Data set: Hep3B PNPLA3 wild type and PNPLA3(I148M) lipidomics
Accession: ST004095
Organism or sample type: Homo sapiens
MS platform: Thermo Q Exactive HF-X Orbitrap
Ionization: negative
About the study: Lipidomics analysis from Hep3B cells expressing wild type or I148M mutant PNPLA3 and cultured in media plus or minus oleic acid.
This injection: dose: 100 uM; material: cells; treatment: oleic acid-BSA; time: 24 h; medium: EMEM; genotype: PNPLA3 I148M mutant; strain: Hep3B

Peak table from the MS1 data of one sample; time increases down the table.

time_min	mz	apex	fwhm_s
10.63	1580.0928	1.2e5	7
10.63	833.6022	1.1e5	8
10.65	861.5442	2.5e5	7
10.65	742.6330	2.0e5	20
10.65	764.5559	1.7e5	8
10.65	945.5112	1.6e5	10
10.65	834.5280	1.3e5	6
10.65	1586.1081	9.1e4	8
10.66	737.5377	2.1e5	13
10.66	700.4920	1.9e5	19
10.66	741.6101	1.6e5	5
10.66	580.5215	1.2e5	7
10.66	580.4683	1.1e5	5
10.66	683.6101	8.0e4	9
10.66	239.0920	8.0e4	6
10.68	951.5271	1.5e5	8
10.68	820.5705	1.2e5	17
10.69	1026.2536	6.9e4	4
10.72	481.3324	2.2e5	8
10.72	1553.1262	1.6e5	9
10.72	228.9053	7.1e4	3
10.72	812.5873	7.0e4	4
10.74	918.5483	3.2e5	8
10.74	570.4657	1.8e5	6
10.74	844.5956	1.6e5	10
10.74	214.1344	9.6e4	12
10.74	236.1051	8.4e4	10
10.74	715.6125	7.9e4	5
10.74	241.9959	5.2e4	8
10.75	473.2824	3.7e5	13
10.75	815.6500	3.5e5	10
10.75	264.9344	2.2e5	9
10.75	597.4851	2.2e5	5
10.75	735.5814	2.0e5	12
10.75	761.6045	9.7e4	6
10.75	222.8778	6.7e4	5
10.75	795.6812	6.2e4	6
10.77	772.5187	1.5e5	15
10.77	297.1623	1.3e5	14
10.77	686.4774	1.1e5	6
10.77	316.9477	7.2e4	6
10.77	737.5805	7.0e4	7
10.78	747.5228	2.7e5	6
10.78	559.2274	2.7e5	7
10.78	734.5058	2.6e5	13
10.78	455.4107	2.4e5	10
10.78	849.5653	2.1e5	5
10.78	723.6207	1.6e5	9
10.78	977.7647	1.6e5	5
10.78	411.3842	1.5e5	17
10.78	232.9863	1.3e5	8
10.78	329.2332	1.2e5	10
10.78	519.3475	1.1e5	6
10.78	699.6171	1.1e5	9
10.78	315.2539	9.7e4	12
10.78	730.5809	6.7e4	13
10.78	854.5750	6.6e4	7
10.78	743.6330	6.6e4	4
10.78	299.2589	6.2e4	6
10.80	806.5387	3.7e5	7
10.80	311.1687	3.4e5	8
10.80	475.3600	3.4e5	7
10.80	557.2287	3.1e5	6
10.80	531.3499	3.1e5	6
10.80	511.3257	2.9e5	5
10.80	433.3297	2.8e5	4
10.80	796.5160	2.3e5	7
10.80	479.3515	2.3e5	8
10.80	485.2727	2.2e5	7
10.80	795.5182	2.0e5	4
10.80	1453.0951	1.9e5	8
10.80	439.4155	1.7e5	66
10.80	732.6253	1.6e5	10
10.80	553.3373	1.6e5	6
10.80	397.3685	1.5e5	7
10.80	242.1759	1.3e5	8
10.80	1556.0889	1.2e5	8
10.80	297.1530	1.2e5	11
10.80	511.4735	8.6e4	7
10.80	1070.6848	8.1e4	6
10.80	495.4784	7.2e4	5
10.80	230.9554	6.6e4	4
10.80	478.3547	5.8e4	6
10.81	819.5203	3.3e5	13
10.81	325.1842	2.4e5	8
10.81	914.5763	1.9e5	6
10.81	517.2626	1.4e5	6
10.81	226.9656	1.4e5	5
10.81	579.3133	1.2e5	5
10.81	206.9722	1.1e5	7
10.81	823.5484	1.1e5	10
10.81	297.2434	9.4e4	9
10.81	722.5860	9.1e4	8
10.81	851.6329	8.6e4	10
10.81	265.1477	8.3e4	7
10.81	210.8836	7.5e4	12
10.83	732.4969	2.4e5	7
10.83	722.6171	2.3e5	12
10.83	242.9432	1.7e5	9
10.83	339.1997	1.4e5	10
10.83	472.3474	9.9e4	4
10.83	285.9084	8.5e4	4
10.83	1488.1676	8.3e4	6
10.83	850.6158	8.2e4	11
10.83	267.0100	8.1e4	8
10.83	730.6571	7.7e4	13
10.83	456.4140	7.0e4	6
10.84	1456.0588	3.0e5	6
10.84	781.6322	2.4e5	11
10.84	501.2679	1.8e5	6
10.84	745.5048	1.7e5	9
10.84	483.4416	1.5e5	11
10.84	659.4656	1.5e5	9
10.84	313.2384	1.2e5	8
10.84	1582.1056	1.0e5	7
10.84	256.9549	8.1e4	9
10.84	204.0409	7.5e4	9
10.84	544.3499	6.6e4	6
10.86	830.5989	2.7e5	5
10.86	1465.0760	1.9e5	4
10.86	1568.0699	6.8e4	6
10.87	691.5114	2.7e5	14
10.87	1462.0710	2.0e5	5
10.87	944.5632	1.6e5	9
10.87	762.1250	1.5e5	9
10.87	1595.0874	1.4e5	4
10.87	886.5049	1.2e5	11
10.87	736.5847	1.1e5	10
10.87	482.3357	1.0e5	15
10.87	767.5207	1.0e5	14
10.87	244.9851	8.1e4	18
10.89	859.5340	2.9e5	19
10.89	1526.0214	2.5e5	5
10.89	898.4832	2.1e5	5
10.89	750.6088	1.6e5	11
10.89	769.5703	1.6e5	6
10.89	831.6471	1.2e5	13
10.89	846.4711	7.3e4	4
10.90	750.1551	8.1e4	10
10.93	1552.0381	3.1e5	5
10.93	892.4661	1.7e5	6
10.93	756.4091	1.5e5	6
10.94	766.5190	2.6e5	10
10.96	214.1347	1.7e5	4
10.97	912.5663	3.3e5	8
10.97	1482.0735	2.9e5	14
10.97	713.5610	2.4e5	7
10.99	918.4803	2.5e5	9
10.99	924.4989	1.8e5	8
11.00	776.1486	2.7e5	7
11.00	838.5600	2.2e5	11
11.00	902.5101	1.8e5	4
11.00	788.9085	1.6e5	5
11.02	1588.0532	2.0e5	5
11.02	1082.6858	1.2e5	4
11.03	782.1110	2.2e5	9
11.03	795.0159	2.0e5	8
11.03	890.5243	1.4e5	6
11.05	720.4987	3.6e5	8
11.06	1546.0844	3.2e5	8
11.06	1570.0825	2.3e5	8
11.11	906.5033	3.3e5	13
11.11	912.5206	2.3e5	18
11.11	783.9060	2.2e5	12
11.11	1608.1204	1.5e5	6
11.11	828.6132	1.4e5	5
11.11	748.5179	1.4e5	6
11.12	1537.1147	3.4e5	16
11.12	411.3843	1.1e5	8
11.14	1420.0386	2.2e5	6
11.14	776.6761	2.1e5	9
11.14	1576.0743	1.8e5	13
11.15	718.5309	3.5e5	16
11.16	761.5334	2.9e5	5
11.16	872.5537	2.0e5	18
11.16	1634.1362	1.6e5	4
11.18	806.5727	3.6e5	23
11.18	846.5392	3.4e5	16
11.18	758.5347	1.9e5	4
11.21	932.5187	2.1e5	18
11.22	802.1609	2.5e5	9
11.22	935.5957	2.2e5	9
11.22	1447.0558	2.1e5	11
11.24	1593.0926	3.4e5	7
11.24	770.5806	1.5e5	9
11.25	809.2266	2.9e5	12
11.25	802.9791	2.9e5	21
11.25	860.5456	2.7e5	9
11.25	795.9770	2.7e5	18
11.25	302.8265	1.4e5	12
11.25	796.9670	1.4e5	5
11.27	1546.0841	3.4e5	10
11.27	1619.1084	3.3e5	6
11.27	637.4860	2.4e5	8
11.27	1601.0645	1.9e5	4
11.28	738.8799	2.9e5	5
11.28	689.5599	2.8e5	11
11.30	1446.0518	2.6e5	11
11.31	1454.0223	2.5e5	3
11.31	868.4657	1.7e5	4
11.31	302.8322	1.7e5	22
11.32	200.6400	1.9e5	19
11.32	810.5277	1.3e5	9
11.34	1572.1011	2.7e5	4
11.34	744.3931	1.9e5	7
11.34	481.3317	1.6e5	4
11.35	895.4858	2.1e5	9
11.38	1617.0968	3.0e5	5
11.38	766.5721	2.5e5	10
11.38	1626.0658	2.2e5	5
11.40	221.3874	3.0e5	8
11.40	221.3934	2.4e5	6
11.40	325.1841	2.3e5	12
11.41	1634.0726	3.4e5	4
11.41	232.9314	2.6e5	5
11.41	771.7400	2.6e5	8
11.41	759.3912	2.6e5	8
11.41	701.5839	2.4e5	17
11.43	1481.0407	3.4e5	14
11.44	302.8329	1.9e5	8
11.46	299.9191	3.2e5	8
11.46	1670.1317	2.0e5	4
11.46	467.4468	1.4e5	65
11.47	411.3845	1.4e5	7
11.48	1586.1356	2.9e5	10
11.48	1506.0748	2.6e5	7
11.48	481.3323	1.9e5	20
11.48	1472.0683	1.8e5	8
11.50	763.5938	1.8e5	14
11.50	1299.7768	1.5e5	4
11.50	763.5207	1.4e5	10
11.51	897.5676	3.5e5	16
11.51	769.5603	2.6e5	10
11.51	1534.1033	1.3e5	6
11.51	397.3685	1.1e5	17
11.51	938.5359	9.1e4	20
11.51	207.1443	7.3e4	12
11.53	858.5271	3.3e5	8
11.53	814.5616	1.6e5	14
11.53	845.5337	1.2e5	9
11.53	835.5710	1.2e5	13
11.53	727.6476	1.1e5	13
11.53	1574.1127	9.2e4	6
11.54	1473.0700	1.7e5	7
11.54	844.4654	1.1e5	8
11.54	828.1448	9.2e4	5
11.54	920.5613	8.1e4	6
11.56	1499.0870	2.2e5	14
11.56	775.5985	1.1e5	11
11.56	964.5506	1.1e5	11
11.56	594.5108	9.8e4	9
11.57	860.5846	1.3e5	11
11.57	958.5342	1.0e5	12
11.59	1557.1057	1.0e5	11
11.60	1489.0447	8.3e4	12
11.62	1594.1029	1.0e5	9
11.62	344.9789	7.1e4	19
11.63	876.4992	2.6e5	9
11.63	1516.0652	1.6e5	6
11.63	894.4833	1.0e5	11
11.63	1504.0362	1.0e5	4
11.63	909.5076	9.0e4	7
11.63	815.5643	7.6e4	19
11.63	440.4191	6.8e4	14
11.63	782.6383	5.8e4	11
11.65	1482.0528	3.0e5	6
11.65	870.4824	2.5e5	8
11.65	864.5777	2.3e5	14
11.65	740.1568	1.6e5	9
11.65	1552.0593	1.1e5	6
11.65	878.5137	1.1e5	11
11.65	743.5950	1.0e5	45
11.65	742.6314	9.6e4	12
11.65	297.1622	8.6e4	7
11.66	777.6337	2.2e5	61
11.66	740.8914	1.7e5	7
11.66	734.6875	1.4e5	4
11.66	1500.0903	1.3e5	13
11.66	1526.1085	9.5e4	8
11.66	339.1998	9.2e4	15
11.66	1506.0528	9.2e4	6
11.66	903.4931	9.0e4	8
11.68	854.5117	1.1e5	15
11.68	824.4854	8.8e4	6
11.68	227.0921	5.0e4	15
11.69	473.2825	2.1e5	18
11.69	938.4709	8.2e4	9
11.69	814.5008	8.1e4	6
11.69	715.6123	6.6e4	11
11.69	482.4660	4.4e4	11
11.70	726.5084	3.4e5	8
11.70	453.4312	1.7e5	63
11.70	214.1346	1.4e5	62
11.70	1493.1264	9.3e4	7
11.70	831.6488	7.5e4	7
11.72	840.5770	3.2e5	13
11.72	743.6326	5.3e4	8
11.72	748.6141	5.1e4	8
11.73	215.1286	5.2e4	16
11.75	797.2033	8.8e4	12
11.75	932.5184	5.8e4	9
11.75	1523.0983	5.0e4	7
11.76	832.5307	1.3e5	6
11.76	734.5354	1.1e5	13
11.76	1517.1414	1.1e5	8
11.76	705.5265	7.6e4	14
11.76	792.0706	6.5e4	8
11.78	1529.1469	8.5e4	10
11.78	1549.1131	7.1e4	27
11.78	727.6005	4.5e4	14
11.79	1550.2117	2.6e5	8
11.79	933.5793	2.2e5	13
11.79	1582.1855	1.6e5	10
11.79	1552.2164	1.3e5	8
11.79	798.0209	1.3e5	7
11.79	1555.1654	1.2e5	10
11.79	787.5739	1.1e5	7
11.79	995.5494	8.7e4	11
11.79	1563.1303	6.3e4	7
11.79	912.5868	5.2e4	5
11.79	821.6675	4.5e4	7
11.81	927.5638	1.7e5	11
11.81	791.0806	1.3e5	11
11.81	804.2093	1.2e5	11
11.81	758.5803	1.2e5	9
11.81	677.4957	5.7e4	5
11.81	805.2285	5.4e4	8
11.82	823.5503	1.4e5	7
11.82	881.5629	7.4e4	10
11.82	1001.5670	7.2e4	16
11.82	1102.2716	6.8e4	10
11.82	799.6562	5.7e4	5
11.82	243.1599	3.8e4	8
11.84	1551.2152	2.1e5	9
11.84	1543.1646	2.0e5	9
11.84	731.5428	1.6e5	17
11.84	1581.1799	1.4e5	11
11.84	1583.1887	7.0e4	10
11.84	1611.1460	5.5e4	8
11.84	958.5342	5.4e4	10
11.84	294.1793	4.9e4	15
11.85	824.5460	2.5e5	13
11.85	676.4923	1.3e5	10
11.85	934.5836	1.1e5	14
11.85	904.6080	8.0e4	16
11.85	216.8793	5.4e4	21
11.87	650.4975	2.5e5	8
11.87	1575.1334	7.5e4	18
11.87	920.5172	7.0e4	14
11.87	790.9744	5.3e4	8
11.88	899.5665	1.3e5	8
11.88	926.5355	1.1e5	12
11.88	499.4355	6.2e4	37
11.88	454.4347	5.9e4	48
11.88	784.1218	5.4e4	5
11.88	790.1630	5.1e4	4
11.88	797.0809	5.1e4	8
11.88	1050.6954	5.1e4	6
11.89	795.5905	1.0e5	13
11.89	732.5466	6.9e4	11
11.89	226.9656	4.9e4	8
11.89	229.1440	4.6e4	10
11.89	285.2071	3.8e4	11
11.92	708.5464	2.6e5	7
11.92	809.5149	1.7e5	11
11.92	920.5641	8.8e4	20
11.92	207.0882	7.1e4	48
11.92	787.5986	7.0e4	9
11.92	1600.1491	6.7e4	9
11.92	223.0280	6.7e4	13
11.92	1493.1286	6.4e4	9
11.92	203.0597	4.5e4	21
11.92	938.5393	4.2e4	4
11.94	875.5665	2.0e5	7
11.94	923.5842	1.1e5	25
11.94	1099.2726	1.1e5	13
11.94	1574.1295	8.3e4	19
11.94	863.6000	6.5e4	17
11.94	1486.0846	6.0e4	5
11.94	1562.1251	5.4e4	16
11.94	797.1857	5.1e4	5
11.95	850.5577	2.7e5	12
11.95	705.5186	7.7e4	9
11.95	852.6245	6.1e4	10
11.95	1522.0961	5.4e4	5
11.95	426.4033	5.1e4	6
11.95	242.1758	4.2e4	23
11.97	849.5495	2.7e5	6
11.97	794.5707	1.4e5	17
11.97	481.4625	1.2e5	60
11.97	241.9960	7.8e4	10
11.97	843.5362	6.3e4	9
11.98	810.5671	2.9e5	17
11.98	913.5799	2.4e5	16
11.98	736.5839	9.8e4	48
11.98	869.5535	9.3e4	10
11.98	770.7228	7.2e4	6
11.98	851.6277	6.5e4	10
11.98	921.5672	6.4e4	10
11.98	1563.1320	6.4e4	7
